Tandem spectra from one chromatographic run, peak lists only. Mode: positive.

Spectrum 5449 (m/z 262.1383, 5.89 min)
58.064 4
59.071 6
60.084 10
73.025 4
85.030 100
86.096 4
101.028 6
103.043 4
123.055 8
144.106 8
162.114 4
184.973 4
218.150 4
262.142 6

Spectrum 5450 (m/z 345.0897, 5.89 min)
58.064 6
70.067 6
74.105 6
85.032 6
98.988 6
106.073 6
117.988 6
143.120 6
159.017 6
160.002 12
170.060 6
170.904 6
173.037 6
175.119 12
177.031 91
191.047 100
199.084 6
203.048 6
213.100 6
215.119 6
216.145 6
239.157 12

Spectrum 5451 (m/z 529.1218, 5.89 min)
89.954 7
93.127 7
177.029 29
187.975 7
191.049 100
192.056 15
193.002 64
197.120 7
207.020 62
211.971 7
228.019 7
281.151 7
307.667 7
340.040 7
345.086 22
345.193 7
359.096 42
360.119 7
361.056 53
375.081 36
381.085 15
383.049 15

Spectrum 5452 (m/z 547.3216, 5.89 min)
40.040 2
147.070 2
155.088 3
176.989 2
191.047 5
202.780 2
207.034 2
237.140 3
239.749 2
249.228 2
266.176 3
294.167 3
311.195 3
337.208 3
354.236 3
365.204 5
382.235 3
393.238 3
400.247 3
529.309 3
530.312 3
547.318 100

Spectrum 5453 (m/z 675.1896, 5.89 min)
51.984 9
80.048 9
111.145 9
111.998 9
137.943 9
155.159 17
157.086 9
191.049 17
203.184 9
297.263 9
339.066 9
345.091 9
346.940 9
358.992 9
359.115 9
507.137 73
521.142 26
529.093 56
543.137 26
547.324 49
628.274 17
675.184 100

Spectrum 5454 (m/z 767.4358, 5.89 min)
527.155 1
723.400 1
749.447 1
767.437 100

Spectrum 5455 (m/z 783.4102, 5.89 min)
767.429 100
783.415 43

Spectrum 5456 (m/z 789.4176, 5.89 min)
40.015 1
146.098 1
207.010 1
221.239 1
223.984 1
288.716 1
314.987 1
345.094 2
359.104 1
375.999 1
428.110 1
492.312 1
513.139 2
648.195 2
695.225 2
715.390 2
727.382 3
745.386 8
753.419 2
771.417 5
783.391 6
789.421 100

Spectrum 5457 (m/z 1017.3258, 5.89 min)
258.008 4
271.709 4
272.860 4
345.099 4
359.096 4
428.130 4
442.104 4
511.011 4
513.142 4
527.155 4
535.767 8
681.215 16
695.229 16
745.382 12
771.409 8
789.421 100
849.254 16
863.273 12
871.261 16
885.271 12
957.470 8
1017.328 99

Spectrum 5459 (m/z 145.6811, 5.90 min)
43.019 55
45.035 65
58.067 8
60.084 36
87.047 100

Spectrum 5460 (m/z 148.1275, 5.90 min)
41.039 8
42.043 6
56.051 11
57.053 13
74.007 11
84.046 30
85.050 100
87.047 4

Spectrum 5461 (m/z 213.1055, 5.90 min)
57.053 5
68.050 5
70.068 33
83.059 13
84.050 8
85.048 35
93.042 8
95.059 13
110.075 100
110.997 5
122.073 20
154.121 5
156.083 13

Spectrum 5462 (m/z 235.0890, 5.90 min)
46.040 43
47.983 43
55.055 50
56.052 50
84.061 50
86.092 50
95.060 50
99.053 100
110.079 100
118.063 50
122.073 50
123.058 100
128.085 50
132.058 50
138.038 50
145.077 50
154.879 43
157.045 50
177.933 50
192.161 50
218.098 50
224.897 50

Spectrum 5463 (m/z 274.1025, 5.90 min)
50.014 33
70.066 100
72.080 33
98.065 33
109.035 33
113.991 33
116.073 33
116.916 33
121.029 67
123.053 33
125.030 33
127.094 33
132.048 33
136.044 33
138.877 33
140.050 33
147.052 33
148.997 33
150.060 33
151.040 33
173.046 67
265.053 67

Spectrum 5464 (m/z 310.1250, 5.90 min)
70.070 19
79.056 14
85.029 14
107.048 14
112.043 24
121.029 100
123.045 14
126.058 14
130.050 19
136.044 19
138.063 14
150.062 33
151.042 30
152.076 19
154.055 14
167.041 39
172.064 24
178.057 14
179.046 14
184.066 14
197.047 29
210.087 14

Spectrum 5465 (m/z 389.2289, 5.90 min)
41.975 13
46.067 26
60.035 13
70.068 26
71.063 13
100.056 26
101.063 13
111.049 13
115.094 26
116.070 13
119.998 13
121.030 13
129.058 26
130.055 26
137.072 26
146.039 13
172.114 26
203.156 38
215.105 26
292.136 26
309.131 26
389.227 100

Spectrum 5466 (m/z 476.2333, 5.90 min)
45.033 67
84.911 33
89.059 33
116.878 33
133.092 67
140.077 33
169.078 33
191.056 33
191.974 33
195.898 33
221.097 33
236.098 33
258.819 33
265.060 33
309.286 33
345.744 33
366.183 100
371.659 33
372.177 67
388.187 67
389.235 100
394.214 67

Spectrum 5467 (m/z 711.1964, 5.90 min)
191.047 7
207.018 10
359.099 21
375.078 73
381.090 7
527.164 75
543.137 100
547.048 7
565.119 28
695.210 10
709.362 7
711.205 33

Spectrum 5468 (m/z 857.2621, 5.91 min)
81.959 5
131.840 5
169.954 5
191.045 5
207.018 5
273.078 5
283.844 5
341.812 5
359.107 16
375.095 16
521.154 11
527.184 11
543.127 27
565.109 11
673.220 11
683.197 11
689.212 41
693.173 11
695.210 22
711.182 68
711.377 11
857.258 100

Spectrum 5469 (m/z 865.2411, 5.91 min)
158.889 17
191.047 17
208.024 17
217.957 17
252.025 17
359.093 34
375.081 34
451.094 17
456.074 17
513.155 69
521.141 34
527.158 96
528.159 34
529.118 94
543.153 100
681.222 52
689.212 52
697.179 69
711.182 34
719.165 69
857.263 52
857.452 34

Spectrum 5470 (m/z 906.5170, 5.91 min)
133.004 1
153.078 1
239.279 1
298.922 1
359.104 3
375.078 1
412.020 1
429.107 1
456.993 1
513.151 1
525.391 1
527.184 3
528.159 1
529.112 1
543.140 3
579.650 1
668.056 1
719.188 3
769.934 3
833.218 3
865.231 3
906.522 100

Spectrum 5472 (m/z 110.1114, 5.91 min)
41.041 5
42.044 15
44.059 5
45.066 31
46.039 21
49.061 100
72.056 8
73.061 23
74.067 15
93.087 23

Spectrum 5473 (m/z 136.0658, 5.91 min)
42.010 5
43.027 5
43.964 5
45.018 5
46.003 5
49.057 11
49.949 5
53.035 5
55.027 5
57.049 5
65.015 11
67.030 11
73.067 5
77.013 11
91.060 11
92.031 22
93.087 5
94.045 16
95.063 11
109.014 11
119.038 100
136.067 35

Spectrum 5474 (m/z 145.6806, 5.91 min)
43.019 85
44.051 5
45.035 72
58.066 8
60.083 42
87.047 100

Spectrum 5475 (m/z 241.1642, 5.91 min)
58.067 18
60.082 2
70.066 3
84.082 11
87.047 4
98.097 2
98.978 2
128.110 4
144.107 2
168.105 1
196.103 7
213.161 1
241.163 100

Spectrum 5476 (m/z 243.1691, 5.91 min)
58.067 10
70.067 5
128.112 6
196.105 5
198.106 5
241.163 100
243.171 23

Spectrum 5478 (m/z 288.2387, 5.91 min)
51.957 9
60.082 9
70.066 27
71.073 18
72.082 79
84.083 27
86.098 18
129.141 9
130.090 18
131.992 9
137.064 9
141.050 9
151.036 9
157.973 9
169.067 18
173.042 9
175.152 9
189.163 55
191.012 9
229.158 18
244.090 18
288.236 100

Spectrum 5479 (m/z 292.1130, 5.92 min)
43.022 33
57.025 33
60.046 33
72.082 33
84.082 67
103.035 33
106.060 33
117.915 33
120.049 33
121.030 100
126.063 33
126.888 33
130.061 33
138.027 33
146.120 67
147.122 33
150.057 33
151.052 67
169.059 33
187.028 33
188.038 33
288.243 67

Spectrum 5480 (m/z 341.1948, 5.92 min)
70.066 96
90.035 16
101.128 8
115.039 8
116.071 40
127.100 8
128.019 8
129.101 8
136.066 8
153.959 8
155.084 100
169.076 8
180.118 16
181.100 16
187.105 8
196.948 8
198.123 16
208.111 16
209.096 32
213.131 16
226.126 24
244.134 16

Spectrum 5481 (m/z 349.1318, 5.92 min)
70.066 24
76.024 24
78.020 8
84.046 33
116.070 8
119.087 16
125.076 8
130.053 24
142.040 66
147.088 24
153.067 8
154.048 8
155.082 8
159.013 16
162.028 16
170.033 41
171.083 100
174.116 8
175.026 8
177.027 8
227.063 16
245.077 16

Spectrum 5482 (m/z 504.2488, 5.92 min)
43.939 18
72.084 100
84.051 18
105.117 18
147.042 18
153.062 18
169.030 18
171.079 74
191.045 92
199.785 18
201.126 18
207.002 18
230.253 18
235.099 37
242.166 55
243.046 37
252.110 18
270.159 74
272.166 18
272.284 18
371.202 37
468.241 37

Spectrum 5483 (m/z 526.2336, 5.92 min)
61.911 8
100.025 8
191.049 25
192.054 8
207.018 8
220.957 8
239.083 8
259.991 8
270.143 8
338.691 8
344.222 8
345.151 8
346.788 8
348.134 8
357.043 8
359.096 8
380.043 8
381.236 8
383.148 8
394.152 8
410.162 8
526.226 100

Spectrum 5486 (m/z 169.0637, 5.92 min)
41.036 5
52.902 5
55.036 5
56.050 49
57.071 10
67.048 5
68.027 5
69.070 5
71.062 5
77.039 5
79.054 5
81.047 5
83.057 5
84.048 100
85.026 5
96.044 36
98.052 5
106.070 10
123.070 10
124.044 15
134.068 48
152.073 10

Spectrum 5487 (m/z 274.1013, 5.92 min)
60.037 33
70.068 100
85.069 33
95.047 33
96.052 33
97.038 33
98.070 33
103.044 33
112.088 33
113.066 33
113.997 33
121.037 67
122.062 67
123.039 33
126.062 33
127.094 33
140.018 33
141.107 67
146.032 33
181.059 67
219.968 67
223.963 67

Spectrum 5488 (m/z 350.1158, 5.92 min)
58.987 12
68.977 12
76.022 72
84.047 23
100.025 23
105.134 12
116.021 23
118.036 74
120.081 12
129.065 12
130.053 23
142.043 23
143.043 23
144.014 12
146.032 23
152.984 12
162.026 23
165.061 12
169.058 12
170.042 12
171.035 23
203.056 100

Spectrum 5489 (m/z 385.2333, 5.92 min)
70.066 67
73.926 33
88.028 33
100.890 33
114.054 33
115.086 33
116.073 67
126.058 33
127.067 33
133.042 33
134.031 100
136.079 67
175.128 67
185.105 33
185.989 33
190.818 33
199.999 33
203.058 67
228.189 67
255.160 67
270.169 67
295.219 67

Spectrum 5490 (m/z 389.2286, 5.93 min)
70.064 75
116.076 50
129.058 50
130.063 25
140.007 25
140.118 25
144.053 25
147.082 50
155.866 25
156.029 25
158.097 100
169.058 25
172.123 50
173.105 50
175.123 50
184.914 25
189.146 25
190.123 50
197.081 25
203.160 50
353.192 50
371.210 50

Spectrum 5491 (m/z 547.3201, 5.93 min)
127.091 2
145.165 1
155.082 1
166.023 1
173.094 1
174.009 1
191.041 1
195.828 1
203.148 1
207.998 1
211.121 1
228.956 2
294.172 3
311.195 3
345.180 2
354.242 2
365.204 2
379.082 2
389.232 4
400.247 3
530.299 4
547.321 100

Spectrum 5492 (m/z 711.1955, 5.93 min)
191.055 4
207.022 16
230.114 4
287.159 4
311.185 4
323.353 4
336.293 4
350.064 4
359.112 20
360.101 4
365.196 4
368.248 4
375.079 36
381.077 4
393.243 4
397.048 4
400.242 4
527.165 94
543.147 100
547.321 47
565.126 16
711.201 32

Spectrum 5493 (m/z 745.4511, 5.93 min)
527.171 1
743.174 1
745.459 100

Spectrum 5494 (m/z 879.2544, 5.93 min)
527.174 5
543.140 17
695.221 9
711.194 9
733.170 9
745.459 100
879.264 21

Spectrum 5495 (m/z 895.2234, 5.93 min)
125.103 15
184.083 8
187.923 8
188.189 8
191.045 15
195.855 8
207.020 23
327.119 8
330.861 8
359.115 15
527.178 15
543.140 51
559.122 38
695.214 23
711.205 100
727.151 30
733.197 15
749.147 30
774.304 15
822.342 15
879.252 38
895.218 90

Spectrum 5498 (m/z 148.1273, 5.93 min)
41.040 6
56.050 12
57.053 14
74.007 13
84.046 33
85.050 100

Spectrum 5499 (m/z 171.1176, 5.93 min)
42.042 8
43.020 5
54.039 5
56.050 14
57.054 8
68.050 17
69.053 8
81.049 11
82.052 11
83.062 23
84.065 62
85.050 40
87.047 11
96.070 56
97.073 84
98.084 24
109.080 11
110.079 18
124.091 20
125.095 100
126.077 11
171.121 8

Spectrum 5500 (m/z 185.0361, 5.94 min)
44.011 20
56.060 20
56.965 100
58.980 20
67.983 40
72.078 40
83.068 20
83.999 40
85.077 20
87.101 80
93.995 20
96.074 40
97.073 40
97.994 40
98.985 80
102.971 80
111.009 40
112.012 20
124.011 80
125.003 40
126.003 40
131.875 20

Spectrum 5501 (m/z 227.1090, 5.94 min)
43.019 50
68.012 50
78.015 50
81.040 50
82.017 50
83.060 100
84.079 50
84.977 50
96.015 50
96.896 50
97.990 50
100.910 50
102.990 50
107.051 50
110.076 100
124.044 50
125.029 50
151.047 43
152.040 43
154.003 43
155.904 43
227.107 50

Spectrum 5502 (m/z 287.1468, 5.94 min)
70.067 100
127.091 11
149.043 7
155.086 7

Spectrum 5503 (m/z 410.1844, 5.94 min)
126.058 17
132.079 17
134.166 17
135.833 34
136.069 34
138.056 17
144.915 17
146.115 17
157.151 17
173.098 17
188.945 17
191.053 17
200.055 17
220.857 17
228.025 17
252.128 17
255.133 17
264.055 17
279.004 34
323.153 34
348.174 34
410.183 100

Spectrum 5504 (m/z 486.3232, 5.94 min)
85.042 6
129.156 6
140.055 6
162.173 6
191.047 18
192.824 6
199.120 12
213.108 6
223.017 6
235.016 6
237.140 6
263.888 6
282.156 6
309.381 6
312.314 6
313.766 6
345.083 12
356.196 12
359.101 18
373.252 12
468.308 12
486.318 100

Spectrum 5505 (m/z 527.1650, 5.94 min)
191.045 75
359.104 100
381.090 15
527.165 20

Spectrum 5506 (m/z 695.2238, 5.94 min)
191.047 9
359.101 19
381.082 5
527.161 100
549.144 11
695.232 16

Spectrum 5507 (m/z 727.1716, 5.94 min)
50.009 8
111.933 8
191.045 24
207.022 16
223.000 8
242.234 8
283.943 8
286.690 8
286.821 8
297.796 8
302.273 16
359.101 24
375.087 16
391.048 16
524.319 24
527.174 100
543.147 70
549.131 32
559.118 32
581.096 16
695.229 24
695.377 40

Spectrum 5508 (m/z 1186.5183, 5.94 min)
152.005 4
159.013 4
173.070 4
177.008 4
177.991 4
209.153 4
213.049 4
258.062 4
261.285 4
294.100 4
300.736 4
305.077 4
306.264 4
345.710 4
373.396 4
375.068 4
499.786 9
543.134 9
724.788 9
727.348 9
850.299 9
1186.512 100

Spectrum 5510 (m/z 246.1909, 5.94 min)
53.004 9
55.054 9
68.920 9
70.065 66
71.070 9
72.082 54
84.082 100
96.027 9
100.026 9
120.012 18
124.011 9
125.013 9
126.055 9
129.109 18
130.090 48
143.038 8
146.094 8
147.119 27
148.967 8
162.950 9
172.124 9
187.991 9

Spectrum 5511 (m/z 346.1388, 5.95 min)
40.059 16
53.003 16
56.052 31
70.068 16
84.082 16
91.013 16
98.984 100
133.012 16
160.861 16
168.085 16
174.992 16
177.002 16
191.046 16
193.064 16
194.140 16
197.076 16
198.095 16
200.041 16
209.099 16
214.087 46
232.109 16
329.107 31

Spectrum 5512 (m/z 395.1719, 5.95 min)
50.028 9
98.987 9
101.070 9
109.893 9
120.050 100
131.998 9
142.858 9
163.945 9
179.037 9
180.055 17
191.002 9
196.012 9
199.010 9
200.039 9
213.097 17
231.078 17
240.940 9
249.079 9
307.186 17
328.139 9
346.088 9
350.100 9

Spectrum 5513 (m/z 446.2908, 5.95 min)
74.063 3
88.082 3
112.086 3
120.050 7
147.001 3
169.097 3
173.136 3
175.132 3
176.102 3
183.148 3
201.125 3
211.126 35
219.022 3
219.143 10
226.072 3
227.120 3
228.156 14
236.119 3
298.159 10
333.199 28
358.222 7
446.291 100

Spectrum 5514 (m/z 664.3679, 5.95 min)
136.069 8
175.119 8
181.895 4
191.046 8
200.948 4
203.990 4
211.118 8
232.100 4
236.258 4
289.786 4
300.762 4
315.186 8
359.114 8
428.056 24
446.276 16
496.041 8
518.129 8
524.086 12
527.167 8
542.091 12
655.830 8
664.372 100

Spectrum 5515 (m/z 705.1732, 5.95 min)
169.037 6
191.050 18
200.138 6
208.062 6
228.144 6
232.745 6
283.988 6
288.751 6
310.246 6
314.897 6
328.238 6
338.957 6
341.084 12
359.101 18
381.087 18
521.143 46
527.173 12
537.119 50
541.087 18
559.100 100
664.369 18
705.178 94

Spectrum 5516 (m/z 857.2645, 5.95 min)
334.210 8
375.083 8
521.153 12
527.176 8
537.129 8
543.122 8
599.788 8
673.226 12
681.349 8
689.215 49
696.206 8
711.185 98
857.265 100

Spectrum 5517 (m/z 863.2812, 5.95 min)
359.111 5
527.160 92
549.152 4
695.223 35
717.217 32
863.271 100

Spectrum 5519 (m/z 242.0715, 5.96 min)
45.968 25
58.068 75
59.071 75
71.071 25
75.037 25
84.083 75
85.085 25
98.983 25
99.977 25
115.932 25
124.079 25
128.113 50
129.114 50
134.058 25
138.132 25
142.133 25
150.086 25
153.112 25
186.223 25
196.111 50
197.108 100
214.159 25

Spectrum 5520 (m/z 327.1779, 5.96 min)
62.963 10
70.065 90
80.973 10
85.035 10
88.962 10
98.989 96
116.074 100
117.890 10
121.029 19
127.092 19
130.056 10
155.092 19
156.186 19
173.096 39
179.042 19
196.065 19
197.048 29
212.110 60
215.067 19
242.165 29
274.098 29
292.114 19

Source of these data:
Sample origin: Homo sapiens
Instrument: ABI Sciex 6600 TripleTOF
Genotype: wild type
Strain: MCF-7
Material: breast cancer cells
This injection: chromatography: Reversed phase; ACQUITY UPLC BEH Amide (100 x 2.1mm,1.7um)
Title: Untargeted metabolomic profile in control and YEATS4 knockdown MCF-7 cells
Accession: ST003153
